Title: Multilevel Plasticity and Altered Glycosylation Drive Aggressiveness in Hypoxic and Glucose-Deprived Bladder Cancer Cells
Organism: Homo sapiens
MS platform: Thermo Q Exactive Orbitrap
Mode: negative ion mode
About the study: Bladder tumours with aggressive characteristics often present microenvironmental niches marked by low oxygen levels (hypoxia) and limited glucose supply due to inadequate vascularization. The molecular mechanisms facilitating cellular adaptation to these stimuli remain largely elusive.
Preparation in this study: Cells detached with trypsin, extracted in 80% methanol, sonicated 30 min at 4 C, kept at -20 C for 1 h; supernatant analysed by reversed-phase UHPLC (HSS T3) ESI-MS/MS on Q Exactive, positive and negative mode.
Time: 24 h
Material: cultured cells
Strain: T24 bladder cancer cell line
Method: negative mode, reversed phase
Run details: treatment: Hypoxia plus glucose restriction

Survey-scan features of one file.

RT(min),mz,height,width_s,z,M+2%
6.62,316.870,5.1e4,9,-,-
6.64,482.996,1.3e5,7,-,-
6.66,188.972,6.2e4,9,-,-
6.69,293.177,2.5e5,8,-,-
6.69,580.223,1.9e5,7,-,-
6.69,176.962,1.6e5,12,-,-
6.69,550.189,1.5e5,5,-,-
6.69,518.252,1.3e5,5,-,-
6.69,187.870,9.9e4,50,-,-
6.69,211.947,7.1e4,30,-,-
6.69,264.874,5.9e4,10,-,-
6.71,135.044,1.6e5,202,-,-
6.71,295.156,1.5e5,5,-,-
6.71,92.919,5.9e4,26,-,-
6.71,289.797,5.5e4,12,-,-
6.71,189.788,5.2e4,8,-,-
6.73,555.307,6.3e5,9,1,-
6.73,197.852,5.5e5,351,-,-
6.73,528.288,4.8e5,8,1,-
6.73,684.248,2.1e5,7,-,-
6.73,247.873,2.0e5,248,-,-
6.73,606.305,1.7e5,7,-,-
6.73,215.165,1.3e5,14,-,-
6.73,187.870,1.1e5,22,-,-
6.73,164.874,7.4e4,42,-,-
6.73,716.526,7.0e4,25,-,-
6.73,216.854,6.2e4,9,-,-
6.73,272.960,5.9e4,13,-,-
6.73,169.887,5.8e4,30,-,-
6.75,668.275,2.2e5,8,-,-
6.75,286.977,2.1e5,11,-,-
6.75,478.295,1.3e5,7,-,-
6.75,213.150,1.2e5,7,-,-
6.75,214.891,9.4e4,7,-,-
6.75,590.279,9.3e4,5,-,-
6.75,122.032,7.6e4,134,-,-
6.75,165.040,7.5e4,34,-,-
6.75,788.550,5.9e4,17,-,-
6.75,127.039,5.6e4,16,-,-
6.77,249.150,2.3e5,7,-,-
